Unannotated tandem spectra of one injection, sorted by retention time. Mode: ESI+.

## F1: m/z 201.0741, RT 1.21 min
Dominant (over 40%): [201.074]
Intermediate (10 to 40%): [137.061, 143.996, 145.095, 155.158, 159.966, 161.966, 162.009, 177.978, 182.991]

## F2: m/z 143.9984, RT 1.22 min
Dominant (over 40%): [84.960, 116.002, 122.020, 125.024, 126.060, 127.040, 133.944, 143.997]
Intermediate (10 to 40%): [98.099, 125.984]

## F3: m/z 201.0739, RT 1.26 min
Dominant (over 40%): [97.064, 131.027, 140.897, 159.964, 177.982, 181.981, 201.073]
Intermediate (10 to 40%): [156.175, 161.095, 195.992]

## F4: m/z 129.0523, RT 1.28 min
Dominant (over 40%): [85.051, 95.945, 102.088, 129.055]

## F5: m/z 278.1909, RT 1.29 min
Dominant (over 40%): [116.068, 133.087, 149.021, 152.108, 198.968, 204.089, 243.188]
Intermediate (10 to 40%): [204.206, 216.013, 219.050]

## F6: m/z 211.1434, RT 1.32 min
Dominant (over 40%): [105.034, 133.089, 195.121, 211.142]
Intermediate (10 to 40%): [149.056, 175.094, 182.993, 187.183, 188.966, 205.030]

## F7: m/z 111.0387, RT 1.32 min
Dominant (over 40%): [87.002, 96.007, 99.014]

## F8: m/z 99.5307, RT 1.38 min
Dominant (over 40%): [98.978]

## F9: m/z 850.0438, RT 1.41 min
Dominant (over 40%): [807.995]
Intermediate (10 to 40%): [244.921, 561.965, 655.972, 675.973, 688.117, 716.287, 809.005, 850.048]
Minor (up to 10%): [358.956]

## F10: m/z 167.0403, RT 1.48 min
Dominant (over 40%): [84.959, 103.053, 108.039, 120.081, 125.986, 130.965, 139.121, 151.095, 162.002, 164.045]

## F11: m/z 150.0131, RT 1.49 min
Dominant (over 40%): [89.061, 107.068, 116.972, 123.093, 128.029, 132.000, 133.085]

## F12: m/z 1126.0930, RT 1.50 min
Dominant (over 40%): [188.071, 205.098]
Intermediate (10 to 40%): [189.072, 206.100, 494.973, 593.516, 855.333, 886.678, 922.011, 923.007]

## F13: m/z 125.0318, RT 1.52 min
Dominant (over 40%): [84.959, 107.068, 113.041, 116.963, 125.032]
Intermediate (10 to 40%): [95.075, 102.970, 108.075]

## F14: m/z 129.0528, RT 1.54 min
Dominant (over 40%): [85.061, 86.059, 102.091, 107.986, 110.011, 111.117, 129.050]

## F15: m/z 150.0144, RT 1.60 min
Dominant (over 40%): [105.034, 105.066, 127.015, 131.927, 132.019, 150.016]
Intermediate (10 to 40%): [128.020, 132.003]

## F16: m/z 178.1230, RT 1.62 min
Dominant (over 40%): [91.056, 117.055, 118.084, 132.005, 160.057, 162.007, 178.125]
Intermediate (10 to 40%): [119.049, 131.052, 144.160]

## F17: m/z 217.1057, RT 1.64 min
Dominant (over 40%): [136.071, 157.093, 161.097, 170.134, 175.078, 217.108]
Intermediate (10 to 40%): [80.946, 155.071, 156.961, 194.942]

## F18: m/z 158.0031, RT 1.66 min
Dominant (over 40%): [89.059, 90.981, 97.099, 100.076, 121.103, 125.006, 128.949, 133.983, 139.046, 139.110]

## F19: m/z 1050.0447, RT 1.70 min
Dominant (over 40%): [129.052, 922.003, 943.999]
Intermediate (10 to 40%): [130.086, 295.140, 397.088, 531.504, 555.668, 740.990, 952.875]

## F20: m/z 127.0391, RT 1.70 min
Dominant (over 40%): [127.038]
Intermediate (10 to 40%): [108.046, 109.104, 110.026]

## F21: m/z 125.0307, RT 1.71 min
Dominant (over 40%): [107.073, 122.019, 122.094, 125.031]

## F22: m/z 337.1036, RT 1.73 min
Dominant (over 40%): [91.057, 101.062, 111.130, 149.131, 172.072, 177.102, 216.007, 267.108, 314.899, 321.141]

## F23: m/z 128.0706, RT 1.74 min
Dominant (over 40%): [128.038, 128.069]
Intermediate (10 to 40%): [127.045, 127.068, 127.075, 127.109, 127.140, 128.020]

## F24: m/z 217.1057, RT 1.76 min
Dominant (over 40%): [217.107]
Intermediate (10 to 40%): [111.090, 115.983, 127.073, 162.007, 175.149, 178.013, 188.971, 195.018, 213.005]

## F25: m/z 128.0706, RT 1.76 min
Dominant (over 40%): [88.023, 107.027, 111.115, 128.068]

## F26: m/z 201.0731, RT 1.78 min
Dominant (over 40%): [125.060, 176.993, 201.070]
Intermediate (10 to 40%): [88.966, 109.092, 158.967, 162.009, 177.986, 178.013]

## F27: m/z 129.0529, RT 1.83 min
Dominant (over 40%): [78.998, 103.985, 113.060, 129.054]
Intermediate (10 to 40%): [110.003]

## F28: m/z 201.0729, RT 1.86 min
Dominant (over 40%): [201.071]
Intermediate (10 to 40%): [102.950, 143.996, 145.076, 159.986, 176.969, 180.018, 183.139, 193.114, 199.181]

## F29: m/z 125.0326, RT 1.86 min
Dominant (over 40%): [79.052, 84.961, 96.040, 125.029]

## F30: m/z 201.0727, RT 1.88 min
Dominant (over 40%): [101.970, 117.930, 119.016, 131.977, 139.114, 143.993, 177.976, 184.965]
Intermediate (10 to 40%): [180.013, 182.078]

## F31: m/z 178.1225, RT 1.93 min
Dominant (over 40%): [178.125]
Intermediate (10 to 40%): [101.094, 107.083, 118.086, 119.046, 121.956, 132.003, 159.010]
Minor (up to 10%): [113.055]

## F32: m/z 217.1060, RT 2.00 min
Dominant (over 40%): [102.873, 115.117, 141.090, 144.084, 177.981, 217.106]
Intermediate (10 to 40%): [88.954, 141.971, 159.966, 200.927]

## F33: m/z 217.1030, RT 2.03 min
Dominant (over 40%): [144.080, 217.099]
Intermediate (10 to 40%): [125.988, 133.016, 173.106, 175.955, 182.094, 182.118, 188.069, 191.010]

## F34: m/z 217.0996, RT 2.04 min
Dominant (over 40%): [144.080, 217.101]
Intermediate (10 to 40%): [130.064, 143.074, 153.974, 181.119, 183.109, 188.078, 207.031, 209.020]

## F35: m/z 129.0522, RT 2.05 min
Dominant (over 40%): [129.053]
Intermediate (10 to 40%): [78.998, 86.956, 97.009, 102.090]

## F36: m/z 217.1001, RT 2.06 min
Dominant (over 40%): [217.102]
Intermediate (10 to 40%): [99.042, 111.115, 130.068, 144.084, 155.104, 183.102, 184.111, 192.047, 200.200]

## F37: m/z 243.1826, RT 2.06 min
Dominant (over 40%): [102.092, 243.183]
Intermediate (10 to 40%): [123.117, 130.007, 132.119, 157.085, 159.969, 207.131, 219.993, 241.008]

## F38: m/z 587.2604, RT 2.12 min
Dominant (over 40%): [587.256]
Intermediate (10 to 40%): [183.043, 209.069, 268.096, 280.997, 297.143, 313.114, 329.115, 415.121, 459.192]

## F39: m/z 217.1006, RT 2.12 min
Dominant (over 40%): [183.100, 217.101]
Intermediate (10 to 40%): [144.080, 144.101, 160.029, 176.932, 181.097, 194.945, 200.122, 203.029]

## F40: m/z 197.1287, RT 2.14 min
Dominant (over 40%): [166.066, 197.129]
Intermediate (10 to 40%): [90.064, 100.072, 111.044, 137.080, 155.084, 157.053, 175.062, 181.084]

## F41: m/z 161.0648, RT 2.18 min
Dominant (over 40%): [161.063]
Intermediate (10 to 40%): [85.101, 103.010, 107.951, 113.040, 129.037, 139.051, 140.051, 142.096, 148.058]

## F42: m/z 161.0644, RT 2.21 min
Dominant (over 40%): [161.065]
Intermediate (10 to 40%): [117.036, 126.040, 132.066, 138.957, 145.019]
Minor (up to 10%): [88.864, 112.994, 114.091, 142.098]

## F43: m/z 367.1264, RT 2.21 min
Dominant (over 40%): [321.120]
Intermediate (10 to 40%): [101.100, 233.065, 277.098, 294.106, 300.932, 307.025, 307.147, 321.052, 322.130]

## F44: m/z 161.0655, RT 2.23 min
Dominant (over 40%): [161.066]
Intermediate (10 to 40%): [105.066, 107.975, 112.956, 113.964, 118.943, 120.974, 122.899, 137.042, 142.132]

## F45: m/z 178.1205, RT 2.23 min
Dominant (over 40%): [178.120]
Intermediate (10 to 40%): [88.016, 91.065, 97.027, 120.051, 122.011, 126.093, 135.090, 139.882, 168.020]

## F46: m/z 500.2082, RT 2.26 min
Dominant (over 40%): [137.057, 140.068, 141.978, 185.081, 186.085, 303.128, 311.041, 340.222, 368.900, 412.073]

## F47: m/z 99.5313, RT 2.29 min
Dominant (over 40%): [98.982, 99.013]

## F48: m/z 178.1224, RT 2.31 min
Dominant (over 40%): [135.942, 178.121]
Intermediate (10 to 40%): [83.087, 94.062, 118.088, 119.050, 121.075, 131.111, 162.022, 172.215]

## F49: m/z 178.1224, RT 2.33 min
Dominant (over 40%): [178.122]
Intermediate (10 to 40%): [101.096, 119.051, 160.104, 161.077]

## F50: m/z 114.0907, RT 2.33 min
Dominant (over 40%): [92.012, 97.027, 114.088]

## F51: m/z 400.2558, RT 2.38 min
Dominant (over 40%): [144.985, 162.004, 167.072, 184.079, 197.971, 281.874, 289.025, 326.044, 327.202, 339.965]

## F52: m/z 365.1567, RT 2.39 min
Dominant (over 40%): [365.159]
Intermediate (10 to 40%): [142.087, 173.080, 201.051, 244.175, 263.091, 273.123, 323.218, 363.176]
Minor (up to 10%): [178.047]

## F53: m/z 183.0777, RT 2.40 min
Dominant (over 40%): [183.076]
Intermediate (10 to 40%): [97.064, 97.971, 107.951, 130.970, 136.048, 141.956, 148.974, 159.968, 161.065]

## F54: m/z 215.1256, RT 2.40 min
Dominant (over 40%): [141.004, 157.085, 198.228, 215.124]
Intermediate (10 to 40%): [107.001, 123.080, 128.982, 155.069, 193.004, 212.145]

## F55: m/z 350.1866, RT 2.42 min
Dominant (over 40%): [85.046, 87.045, 273.961, 291.128, 312.192, 350.185]
Intermediate (10 to 40%): [173.156, 183.099, 250.805, 320.095]

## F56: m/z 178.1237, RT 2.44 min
Dominant (over 40%): [178.124]
Intermediate (10 to 40%): [91.051, 104.066, 119.052, 128.946, 137.022, 151.097, 153.092, 164.955, 165.144]

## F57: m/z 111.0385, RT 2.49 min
Dominant (over 40%): [87.002, 97.027, 105.017]

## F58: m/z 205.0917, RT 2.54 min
Dominant (over 40%): [183.075, 187.099, 205.092]
Intermediate (10 to 40%): [103.036, 151.075, 161.068, 169.083, 186.957, 189.045, 198.088]

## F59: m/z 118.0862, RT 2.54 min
Dominant (over 40%): [118.087]
Intermediate (10 to 40%): [89.943]

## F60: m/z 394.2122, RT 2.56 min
Dominant (over 40%): [195.120, 394.218]
Intermediate (10 to 40%): [101.059, 235.095, 245.959, 246.127, 349.064, 353.169, 353.947, 377.919]

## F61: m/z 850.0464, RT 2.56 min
Dominant (over 40%): [807.999]
Intermediate (10 to 40%): [267.004, 276.973, 299.923, 411.950, 430.119, 676.983, 808.091, 808.996, 850.048]

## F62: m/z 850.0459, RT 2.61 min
Dominant (over 40%): [807.995, 850.044]
Intermediate (10 to 40%): [299.917, 328.979, 339.053, 369.156, 393.038, 453.004, 675.976, 809.011]

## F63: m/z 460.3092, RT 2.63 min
Dominant (over 40%): [415.253, 460.310]
Intermediate (10 to 40%): [115.036, 133.082, 295.984, 327.204, 330.170, 374.899, 416.285, 456.161]

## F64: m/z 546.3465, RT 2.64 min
Dominant (over 40%): [415.255]
Intermediate (10 to 40%): [132.101, 133.087, 353.233, 416.255, 417.255, 435.114, 499.154, 527.009, 528.822]

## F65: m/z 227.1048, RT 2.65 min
Dominant (over 40%): [111.986, 174.075, 183.080, 186.137, 204.888, 205.090, 227.103]
Intermediate (10 to 40%): [119.090, 147.080, 207.052]

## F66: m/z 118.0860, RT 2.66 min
Dominant (over 40%): [118.086]
Intermediate (10 to 40%): [116.991, 117.056, 117.099, 118.047, 118.064]

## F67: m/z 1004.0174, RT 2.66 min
Dominant (over 40%): [943.981]
Intermediate (10 to 40%): [168.051, 264.034, 376.221, 448.092, 488.968, 618.067, 804.244, 922.010, 945.004]

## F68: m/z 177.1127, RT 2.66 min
Dominant (over 40%): [106.990, 112.125, 118.084, 125.000, 132.007, 158.004, 158.960]
Intermediate (10 to 40%): [153.932]

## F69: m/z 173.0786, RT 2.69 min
Dominant (over 40%): [173.078]
Intermediate (10 to 40%): [86.090, 128.106, 133.076, 144.192, 148.971, 149.985, 154.122, 155.069, 162.014]

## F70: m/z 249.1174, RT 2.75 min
Dominant (over 40%): [249.118]
Intermediate (10 to 40%): [146.059, 182.078, 183.076, 189.046, 205.088, 227.102, 233.072]
Minor (up to 10%): [113.020, 137.094]

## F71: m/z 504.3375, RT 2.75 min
Dominant (over 40%): [504.341]
Intermediate (10 to 40%): [163.081, 165.090, 208.102, 239.175, 253.146, 314.207, 422.987, 458.278, 459.279]

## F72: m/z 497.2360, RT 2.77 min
Dominant (over 40%): [110.059, 145.045, 279.137, 291.096, 497.242]
Intermediate (10 to 40%): [97.027, 162.070, 211.074, 257.109, 382.928]

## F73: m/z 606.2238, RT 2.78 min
Dominant (over 40%): [606.226]
Intermediate (10 to 40%): [132.103, 240.922, 250.170, 288.062, 409.197, 445.143, 447.108, 457.028, 550.064]

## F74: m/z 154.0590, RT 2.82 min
Dominant (over 40%): [112.073, 127.031, 128.038, 131.000, 154.057]
Intermediate (10 to 40%): [122.046, 123.087, 129.930]

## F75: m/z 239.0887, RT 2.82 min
Dominant (over 40%): [239.089]
Intermediate (10 to 40%): [111.084, 119.086, 159.113, 175.094, 176.098, 205.014, 217.078, 221.125, 223.117]

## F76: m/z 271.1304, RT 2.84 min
Dominant (over 40%): [271.132]
Intermediate (10 to 40%): [233.068, 249.118, 251.080]
Minor (up to 10%): [89.058, 174.072, 183.083, 188.106, 208.125, 227.105]

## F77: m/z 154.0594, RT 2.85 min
Dominant (over 40%): [110.034, 111.079, 112.075, 113.958, 127.034, 127.077, 131.971, 137.063, 154.058]

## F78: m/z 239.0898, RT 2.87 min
Dominant (over 40%): [192.110, 239.089]
Intermediate (10 to 40%): [109.100, 133.083, 134.087, 153.092, 197.107, 220.982, 222.008, 223.120]

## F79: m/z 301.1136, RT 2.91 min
Dominant (over 40%): [133.085, 241.085, 283.263, 301.117]
Intermediate (10 to 40%): [115.094, 228.951, 237.184, 239.240, 275.087, 290.094]

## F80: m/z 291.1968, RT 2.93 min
Dominant (over 40%): [89.059, 133.086, 177.112, 199.124, 210.114, 223.155, 274.173]
Intermediate (10 to 40%): [152.054, 249.117, 276.143]

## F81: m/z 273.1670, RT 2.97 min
Dominant (over 40%): [273.168]
Intermediate (10 to 40%): [138.064, 142.948, 185.105, 192.011, 195.142, 211.081, 237.031, 237.120, 239.127]

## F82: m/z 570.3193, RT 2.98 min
Dominant (over 40%): [219.103, 361.176, 528.004]
Intermediate (10 to 40%): [133.120, 191.065, 191.103, 243.958, 256.103, 301.174, 370.218]

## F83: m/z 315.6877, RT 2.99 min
Dominant (over 40%): [89.059, 133.084, 166.090, 177.112, 188.103, 210.115, 221.137, 232.132, 293.146, 307.174]

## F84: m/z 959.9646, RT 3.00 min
Dominant (over 40%): [957.980, 959.966]
Intermediate (10 to 40%): [176.066, 367.184, 395.474, 483.140, 614.805, 840.908, 877.263, 941.491]

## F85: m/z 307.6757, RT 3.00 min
Dominant (over 40%): [89.059, 116.018, 133.095, 162.019, 177.113, 188.106, 199.125, 272.135, 290.143]
Intermediate (10 to 40%): [134.085]

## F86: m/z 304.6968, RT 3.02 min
Dominant (over 40%): [89.060, 102.070, 113.060, 129.129, 133.088, 144.005, 177.111, 178.114, 188.109, 199.126]

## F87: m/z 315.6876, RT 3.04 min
Dominant (over 40%): [89.058, 125.108, 133.087, 144.077, 163.104, 177.110, 241.042, 252.079, 254.141, 307.675]

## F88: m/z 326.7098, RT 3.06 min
Dominant (over 40%): [133.085, 155.101, 177.111, 199.125]
Intermediate (10 to 40%): [89.059, 102.067, 146.101, 221.140, 318.194, 318.697]

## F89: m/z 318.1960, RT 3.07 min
Dominant (over 40%): [89.058, 133.086]
Intermediate (10 to 40%): [80.053, 124.080, 155.099, 164.106, 177.114, 199.128, 221.143, 283.177]

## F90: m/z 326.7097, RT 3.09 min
Dominant (over 40%): [89.059, 133.087, 221.135]
Intermediate (10 to 40%): [102.067, 155.100, 177.112, 197.110, 199.126, 318.195, 325.165]

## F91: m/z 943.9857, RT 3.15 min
Dominant (over 40%): [943.987]
Intermediate (10 to 40%): [154.056, 209.089, 272.131, 365.200, 603.202, 604.220, 626.795, 801.017, 828.576]

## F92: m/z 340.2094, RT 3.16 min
Dominant (over 40%): [89.058, 90.061, 133.086, 155.100, 199.126]
Intermediate (10 to 40%): [124.079, 151.099, 171.121, 177.111, 243.148]

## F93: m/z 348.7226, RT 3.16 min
Dominant (over 40%): [89.060, 133.084, 155.099, 177.113, 221.141, 340.205]
Intermediate (10 to 40%): [169.083, 177.088, 265.165, 294.188]

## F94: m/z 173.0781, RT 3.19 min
Dominant (over 40%): [173.080]
Intermediate (10 to 40%): [95.082, 109.096, 115.049, 117.090, 127.113, 132.000, 146.057, 149.941, 150.014]

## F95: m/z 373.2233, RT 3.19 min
Dominant (over 40%): [87.045, 89.057, 119.088, 133.086, 166.088, 177.117, 211.165, 212.169, 257.096, 343.007]

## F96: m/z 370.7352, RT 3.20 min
Dominant (over 40%): [89.058, 133.084, 177.112, 199.130]
Intermediate (10 to 40%): [125.066, 137.098, 211.170, 243.152, 274.708, 362.220]

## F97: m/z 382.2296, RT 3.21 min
Dominant (over 40%): [89.059, 133.086, 166.092, 177.114, 188.104, 373.211]
Intermediate (10 to 40%): [124.084, 254.141, 265.165, 382.225]

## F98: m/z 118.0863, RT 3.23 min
Dominant (over 40%): [118.086]
Intermediate (10 to 40%): [91.053]

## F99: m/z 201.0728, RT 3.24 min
Dominant (over 40%): [201.075]
Intermediate (10 to 40%): [114.961, 115.983, 159.971, 160.968, 162.003, 164.927, 168.128, 176.985, 183.101]

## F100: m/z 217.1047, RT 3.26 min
Dominant (over 40%): [217.103]
Intermediate (10 to 40%): [118.088, 150.045, 158.960, 181.089, 200.155]

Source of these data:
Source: Homo sapiens
Mass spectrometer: maXis
This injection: treatment: common beauty products applied; time: week 5; material: skin swab, Armpit; clinical group: healthy; method: C18 positive ESI, maXis Q-TOF
Study: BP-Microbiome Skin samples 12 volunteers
